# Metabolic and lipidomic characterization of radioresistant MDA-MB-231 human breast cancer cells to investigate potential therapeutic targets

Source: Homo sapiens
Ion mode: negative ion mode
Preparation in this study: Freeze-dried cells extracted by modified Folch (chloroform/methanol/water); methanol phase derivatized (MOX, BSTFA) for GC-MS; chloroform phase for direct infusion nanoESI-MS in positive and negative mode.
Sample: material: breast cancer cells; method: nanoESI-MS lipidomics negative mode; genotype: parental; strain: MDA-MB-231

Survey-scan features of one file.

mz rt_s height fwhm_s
820.5 67 2.7e3 7
626.2 67 2.4e3 11
511.0 67 6.1e3 1
615.9 67 5.3e3 5
812.5 67 3.5e3 5
508.4 67 3.5e3 5
533.4 67 3.2e3 7
646.9 67 3.2e3 3
862.6 67 2.8e3 6
840.4 67 2.7e3 6
538.3 68 6.3e3 2
560.2 68 5.4e3 4
749.6 68 3.8e3 5
746.5 68 3.0e3 5
599.0 68 2.7e3 4
845.5 68 2.4e3 4
641.2 68 2.4e3 2
560.6 68 5.7e3 1
593.3 68 3.5e3 10
597.8 68 2.5e3 2
1037.9 68 2.5e3 10
511.2 68 5.8e3 5
606.6 68 4.7e3 2
790.1 68 4.5e3 4
806.8 68 3.6e3 2
616.7 68 3.3e3 5
1069.8 68 2.8e3 7
793.5 68 2.6e3 7
637.0 68 2.4e3 4
1068.6 68 2.4e3 4
835.5 68 5.9e3 4
510.7 68 4.5e3 6
832.5 68 4.4e3 8
577.7 68 4.2e3 1
540.4 68 3.6e3 2
595.6 68 3.0e3 1
644.3 68 2.4e3 2
580.2 68 4.1e3 5
633.1 68 3.2e3 9
1041.9 68 2.5e3 4
863.6 68 6.2e3 3
600.2 68 3.7e3 4
1067.5 68 3.1e3 9
804.7 68 2.7e3 4
484.3 68 2.5e3 4
810.4 69 3.9e3 5
642.1 69 3.1e3 11
772.7 69 2.6e3 3
612.3 69 6.4e3 22
759.2 69 4.7e3 8
888.7 69 4.6e3 7
619.2 69 3.2e3 4
783.6 69 3.2e3 2
846.4 69 2.5e3 4
632.0 69 2.5e3 3
613.9 69 3.6e3 8
618.1 69 3.5e3 9
775.6 69 3.4e3 6
844.4 69 2.8e3 7
598.5 69 2.7e3 4
648.3 69 2.6e3 3
623.1 69 2.5e3 12
808.4 69 5.9e3 8
552.4 69 3.0e3 3
883.7 69 2.7e3 1
718.6 69 5.3e3 6
834.5 69 4.0e3 10
886.1 69 3.7e3 1
1065.6 69 3.4e3 4
749.6 69 3.4e3 6
597.2 69 3.3e3 11
1040.6 69 3.2e3 9
1038.6 69 3.0e3 8
569.1 69 3.0e3 14
579.3 69 2.9e3 4
764.5 69 2.6e3 7
606.3 69 3.7e3 2
591.0 69 2.9e3 1
821.5 69 2.8e3 4
887.8 69 6.1e3 1
791.4 69 3.2e3 6
762.5 69 3.1e3 6
549.1 69 3.0e3 5
766.6 69 2.9e3 4
585.6 69 6.8e3 1
568.2 69 5.8e3 4
592.1 69 4.3e3 11
804.5 69 3.6e3 3
630.2 69 2.9e3 7
510.4 70 4.7e3 1
510.3 70 4.3e3 8
789.4 70 5.7e3 5
596.2 70 5.5e3 9
592.1 70 4.7e3 8
614.9 70 3.1e3 8
1062.6 70 2.9e3 2
582.4 70 6.1e3 11
1040.6 70 3.9e3 8
721.6 70 2.6e3 6
834.9 70 2.5e3 2
608.1 70 6.4e3 8
596.1 70 5.0e3 7
534.2 70 4.4e3 4
550.3 70 3.3e3 3
512.1 70 2.6e3 7
778.7 70 2.5e3 2
634.8 70 2.5e3 6
610.0 70 6.8e3 5
551.1 70 4.2e3 2
633.0 70 4.0e3 4
836.7 70 3.8e3 3
816.4 70 3.1e3 1
576.2 70 3.5e3 7
1065.8 70 2.8e3 3
614.5 70 2.8e3 2
1012.5 70 3.3e3 4
557.5 70 3.2e3 1
1063.0 70 3.0e3 20
634.9 70 2.9e3 10
552.4 70 2.5e3 2
595.4 70 5.4e3 1
758.4 70 4.8e3 6
508.6 70 4.3e3 3
864.6 70 3.7e3 4
721.6 70 2.6e3 7
509.6 71 4.2e3 2
776.9 71 2.7e3 1
622.3 71 2.6e3 3
631.0 71 3.9e3 7
1041.5 71 2.7e3 3
807.4 71 5.4e3 1
818.3 71 4.0e3 1
1014.6 71 3.0e3 7
884.6 71 2.7e3 6
819.6 71 2.6e3 2
549.6 71 2.4e3 3
611.8 71 5.6e3 12
789.6 71 5.6e3 1
809.7 71 4.5e3 14
580.9 71 2.8e3 1
1043.8 71 2.4e3 2
759.4 71 5.1e3 13
597.2 71 3.3e3 9
746.5 71 2.9e3 5
790.4 71 4.9e3 7
784.2 71 4.5e3 8
783.4 71 2.7e3 7
556.9 71 5.0e3 11
612.2 71 4.8e3 4
538.6 71 4.4e3 2
609.1 71 6.7e3 3
886.6 71 6.4e3 10
534.3 71 6.0e3 4
511.1 71 5.7e3 6
1040.3 71 3.6e3 12
883.6 71 3.3e3 4
773.8 71 2.8e3 1
507.2 71 2.8e3 8
567.1 72 5.6e3 11
718.6 72 5.1e3 5
806.5 72 4.0e3 7
722.6 72 2.8e3 7
720.6 72 2.6e3 9
578.1 72 5.4e3 6
588.9 72 4.6e3 16
510.1 72 3.7e3 10
1039.4 72 2.7e3 10
552.5 72 2.6e3 3
590.0 72 4.1e3 6
805.9 72 3.6e3 2
640.0 72 3.3e3 8
762.5 72 3.3e3 4
1065.5 72 3.1e3 8
837.5 72 2.6e3 9
812.2 72 2.5e3 3
1036.4 72 2.5e3 9
642.3 72 2.4e3 7
764.6 72 2.4e3 3
595.2 72 6.0e3 15
607.0 72 6.0e3 6
612.8 72 5.6e3 15
863.6 72 5.3e3 2
616.4 72 4.8e3 3
590.1 72 4.5e3 6
805.5 72 3.9e3 4
818.6 72 3.9e3 2
1066.4 72 3.3e3 7
791.4 72 3.0e3 4
557.3 72 4.3e3 1
567.7 72 4.0e3 2
812.4 72 3.2e3 7
590.6 72 3.0e3 2
622.1 72 3.0e3 6
579.0 72 3.0e3 4
773.6 72 2.9e3 8
549.0 72 2.9e3 9
833.4 72 2.7e3 1
616.1 72 6.0e3 8
789.5 72 5.3e3 2
775.7 72 3.9e3 3
